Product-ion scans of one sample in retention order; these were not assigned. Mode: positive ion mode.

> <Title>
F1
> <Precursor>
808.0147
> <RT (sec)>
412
787.6076 <1.000>
786.6023 <0.650>
788.6096 <0.494>
184.0737 <0.360>
185.0763 <0.043>

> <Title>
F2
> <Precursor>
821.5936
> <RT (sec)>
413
810.6034 <1.000>
184.0734 <0.631>
773.5062 <0.178>
649.5186 <0.148>
809.5922 <0.113>
788.6188 <0.094>
787.6057 <0.090>
808.5999 <0.087>
786.5956 <0.081>
185.0763 <0.060>
650.5158 <0.045>
812.6000 <0.041>
734.5547 <0.039>
808.5655 <0.037>
680.5570 <0.036>
526.3383 <0.033>
526.3213 <0.032>
811.6285 <0.031>
786.6261 <0.029>
811.5934 <0.029>
627.5311 <0.026>
506.3689 <0.021>

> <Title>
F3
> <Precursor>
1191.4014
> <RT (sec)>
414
786.6012 <1.000>
810.5984 <0.485>
1191.3917 <0.342>
808.5811 <0.286>
809.5833 <0.248>
787.6030 <0.185>
184.0731 <0.091>
788.6034 <0.052>
625.5157 <0.014>
750.5092 <0.014>
749.5190 <0.010>

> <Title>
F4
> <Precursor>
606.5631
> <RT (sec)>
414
606.5695 <1.000>
285.2443 <0.523>
589.4855 <0.423>
571.4794 <0.301>
239.1499 <0.263>
313.2736 <0.198>
337.2798 <0.131>
333.2387 <0.086>
287.2360 <0.075>
259.2052 <0.074>
133.0876 <0.060>
203.1791 <0.050>
361.2724 <0.050>
339.2838 <0.042>
177.1076 <0.037>
309.2431 <0.035>
171.1073 <0.030>
241.1885 <0.026>
311.2611 <0.023>
407.3457 <0.020>
227.1766 <0.020>
361.2939 <0.019>

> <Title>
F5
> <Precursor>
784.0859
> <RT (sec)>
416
184.0733 <1.000>
185.0757 <0.135>
758.5629 <0.068>
780.5522 <0.052>
124.9991 <0.048>
781.5574 <0.044>
762.6125 <0.040>
724.5094 <0.027>
761.6200 <0.025>
761.5824 <0.024>
760.5881 <0.024>
86.0969 <0.021>
781.1369 <0.020>
763.5991 <0.020>

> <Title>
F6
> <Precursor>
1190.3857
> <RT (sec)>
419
808.5820 <1.000>
1190.3805 <0.977>
786.6010 <0.812>
749.5021 <0.073>
184.0745 <0.059>
787.6060 <0.052>
809.5762 <0.046>
810.5844 <0.038>
625.5140 <0.038>
811.6235 <0.029>
836.6303 <0.026>
806.5745 <0.024>
782.5438 <0.020>
760.5813 <0.019>
788.6002 <0.019>
812.6064 <0.019>
833.5771 <0.018>
1117.6918 <0.018>
1186.5513 <0.017>
783.5811 <0.016>
603.5364 <0.014>
774.6143 <0.014>

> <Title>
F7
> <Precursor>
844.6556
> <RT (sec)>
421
786.6016 <1.000>
844.6541 <0.225>
184.0735 <0.108>

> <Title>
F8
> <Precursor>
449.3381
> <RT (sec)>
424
449.3410 <1.000>
59.0633 <0.400>

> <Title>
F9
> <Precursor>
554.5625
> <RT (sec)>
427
536.5320 <1.000>
265.2726 <0.479>
264.2693 <0.307>
266.2757 <0.269>
518.5209 <0.141>
283.2832 <0.073>
253.2730 <0.048>
284.2852 <0.042>
282.2791 <0.041>
534.5237 <0.040>
506.5218 <0.038>
252.2700 <0.027>
254.2761 <0.022>
271.2819 <0.011>

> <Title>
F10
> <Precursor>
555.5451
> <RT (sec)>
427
537.5342 <1.000>
265.2727 <0.328>
266.2763 <0.262>
555.5451 <0.218>
264.2699 <0.128>
535.5281 <0.095>
519.5221 <0.092>
267.2798 <0.078>
283.2821 <0.033>
284.2821 <0.027>
253.2752 <0.026>
254.2746 <0.022>
252.2692 <0.021>
507.5208 <0.021>
517.5108 <0.017>
505.5219 <0.013>
282.2796 <0.012>
536.5280 <0.011>

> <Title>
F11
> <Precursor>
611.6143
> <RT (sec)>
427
59.0629 <1.000>
534.5261 <0.619>
264.2682 <0.250>
552.5362 <0.229>
535.5307 <0.173>
60.0655 <0.072>
516.5239 <0.055>
282.2825 <0.045>
576.5054 <0.041>
553.5431 <0.040>

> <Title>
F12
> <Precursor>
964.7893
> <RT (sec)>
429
574.5180 <1.000>
964.7946 <0.524>
413.2655 <0.194>

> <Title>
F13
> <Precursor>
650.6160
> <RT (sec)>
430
650.6111 <1.000>
334.2468 <0.218>
309.2923 <0.133>
297.2809 <0.118>
309.2754 <0.082>
184.0778 <0.064>
632.5956 <0.064>
311.2956 <0.061>
297.2681 <0.054>
88.1107 <0.018>
323.2929 <0.011>
88.1196 <0.006>

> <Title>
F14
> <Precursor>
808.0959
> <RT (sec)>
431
748.5569 <1.000>
624.5675 <0.890>
808.0853 <0.804>
786.5847 <0.452>
184.0748 <0.404>
720.5624 <0.367>
579.5325 <0.295>
749.4972 <0.238>
749.5418 <0.215>
786.6140 <0.200>
800.5452 <0.156>
781.6137 <0.154>
625.5328 <0.138>
584.5692 <0.118>
788.6142 <0.115>
493.3618 <0.113>
762.6078 <0.113>
185.0777 <0.111>
749.5898 <0.101>
624.6017 <0.097>
580.5361 <0.089>
763.6106 <0.085>

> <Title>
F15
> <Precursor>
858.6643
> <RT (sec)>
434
800.6168 <1.000>
858.6643 <0.243>
184.0724 <0.112>
799.5200 <0.037>
675.5344 <0.028>

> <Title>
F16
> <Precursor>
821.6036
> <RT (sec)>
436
763.6047 <1.000>
184.0728 <0.304>
579.5375 <0.173>
720.5548 <0.114>
762.5990 <0.101>
185.0769 <0.034>
809.5925 <0.019>
761.5178 <0.018>
808.5865 <0.010>
808.5638 <0.010>

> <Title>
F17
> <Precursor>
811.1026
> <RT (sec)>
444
184.0728 <1.000>
751.5243 <0.712>
627.5326 <0.554>
811.1016 <0.420>
605.5513 <0.181>
752.5314 <0.157>
788.6179 <0.153>
146.9809 <0.092>
628.5324 <0.087>
789.6250 <0.044>

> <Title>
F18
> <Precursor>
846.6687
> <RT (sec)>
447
788.6177 <1.000>
846.6644 <0.289>
184.0728 <0.122>

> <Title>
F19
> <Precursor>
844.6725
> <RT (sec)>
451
786.6025 <1.000>
682.6350 <0.211>
785.5455 <0.148>
664.6245 <0.111>
184.0728 <0.103>
661.5626 <0.046>
784.5904 <0.039>
784.5638 <0.020>
639.5663 <0.014>
646.5983 <0.013>
601.5171 <0.011>
282.2781 <0.010>

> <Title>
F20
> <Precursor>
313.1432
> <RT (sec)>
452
149.0236 <1.000>
91.0554 <0.644>
205.0840 <0.333>
239.0719 <0.076>
65.0415 <0.046>
212.1430 <0.036>
88.1130 <0.035>
296.2116 <0.028>
102.1261 <0.025>
181.0753 <0.022>
296.1995 <0.014>
171.1075 <0.011>

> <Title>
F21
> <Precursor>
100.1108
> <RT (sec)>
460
100.1142 <1.000>
55.0570 <0.970>
83.0871 <0.858>
53.0410 <0.043>
53.0527 <0.022>
58.0670 <0.021>

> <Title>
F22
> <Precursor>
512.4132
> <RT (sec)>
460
512.4163 <1.000>
327.2001 <0.456>
133.0849 <0.108>
89.0618 <0.074>
495.3875 <0.062>
283.1736 <0.042>
177.1108 <0.038>
495.4903 <0.031>
177.1213 <0.027>
221.1373 <0.025>
495.4731 <0.018>

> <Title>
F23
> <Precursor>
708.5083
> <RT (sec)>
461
708.5095 <1.000>
663.4528 <0.701>
551.3281 <0.244>
607.3905 <0.241>
495.2688 <0.198>
667.2325 <0.156>
439.2021 <0.092>
567.5558 <0.041>
607.4246 <0.031>
651.2268 <0.029>
565.5653 <0.027>
88.1144 <0.025>
566.5509 <0.020>

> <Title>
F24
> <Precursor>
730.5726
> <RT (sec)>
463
730.5699 <1.000>
339.2870 <0.262>
392.2933 <0.218>
589.5520 <0.082>
367.3182 <0.035>
311.2537 <0.028>
420.3190 <0.024>
307.2932 <0.014>
184.0656 <0.013>
462.3031 <0.012>
364.2651 <0.010>
490.3159 <0.010>
466.3238 <0.009>
341.3060 <0.009>
712.5710 <0.009>
364.2436 <0.008>
135.1185 <0.006>
121.1027 <0.005>

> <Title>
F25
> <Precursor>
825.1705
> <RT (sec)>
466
813.6844 <1.000>
814.6887 <0.914>
825.1680 <0.792>
184.0728 <0.555>
776.5944 <0.312>
777.5935 <0.284>
652.5994 <0.187>
766.5450 <0.074>
653.6136 <0.074>
809.6547 <0.055>
819.6528 <0.045>
812.6304 <0.043>
820.1530 <0.041>
630.6292 <0.031>
653.5883 <0.030>
813.6095 <0.029>
185.0718 <0.029>
765.4944 <0.026>
613.6061 <0.024>
803.1318 <0.023>
795.6188 <0.016>
795.6455 <0.016>

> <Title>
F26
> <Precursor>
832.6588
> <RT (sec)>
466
832.6544 <1.000>
773.5097 <0.217>
649.5173 <0.189>
774.6321 <0.122>
670.6440 <0.051>
184.0731 <0.038>
803.1257 <0.035>
612.6022 <0.034>
652.6229 <0.022>
630.6279 <0.022>
829.5692 <0.019>
627.5222 <0.016>
691.6016 <0.014>
691.6237 <0.013>
691.5876 <0.013>
630.6038 <0.013>
829.9231 <0.013>
517.8585 <0.013>
792.5694 <0.012>

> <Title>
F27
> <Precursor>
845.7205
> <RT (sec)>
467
787.6688 <1.000>
787.6006 <0.226>
184.0734 <0.221>
845.7159 <0.193>
786.5462 <0.085>
758.5680 <0.081>
683.6352 <0.022>
662.5552 <0.014>

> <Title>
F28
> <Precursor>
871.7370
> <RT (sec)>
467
813.6849 <1.000>
871.7374 <0.194>
184.0731 <0.150>
812.5684 <0.020>
795.6798 <0.015>
811.6498 <0.012>

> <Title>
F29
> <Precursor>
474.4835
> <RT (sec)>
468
414.2693 <1.000>
107.0716 <0.590>
414.3128 <0.574>
413.8136 <0.306>
289.2767 <0.277>
88.1143 <0.223>
275.2531 <0.185>
89.0614 <0.178>
457.4526 <0.149>
405.3096 <0.112>
457.4713 <0.099>
59.0658 <0.085>
456.2602 <0.079>
404.3047 <0.075>
413.3153 <0.057>
275.2685 <0.057>
102.1291 <0.056>
165.0946 <0.050>
171.0109 <0.049>
165.0851 <0.040>
426.3126 <0.038>
377.3188 <0.036>

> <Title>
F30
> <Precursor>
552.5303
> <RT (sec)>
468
552.5322 <1.000>
264.2672 <0.907>
534.5227 <0.414>
282.2791 <0.326>
535.4557 <0.071>
535.5422 <0.049>
252.2633 <0.045>
516.5150 <0.036>
88.1100 <0.026>
462.2961 <0.025>
247.2472 <0.020>
214.1410 <0.014>
67.0530 <0.014>
82.0714 <0.013>
59.0589 <0.011>
475.2020 <0.010>
95.0854 <0.009>

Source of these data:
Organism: Rattus norvegicus
Study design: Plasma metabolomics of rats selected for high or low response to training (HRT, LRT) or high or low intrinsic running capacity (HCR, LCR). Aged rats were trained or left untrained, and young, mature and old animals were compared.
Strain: high capacity runner (HCR)
Treatment: untrained control
Material: plasma
Method: RP LC-QTOF
Sex: Male
Time: 14 week of age
Data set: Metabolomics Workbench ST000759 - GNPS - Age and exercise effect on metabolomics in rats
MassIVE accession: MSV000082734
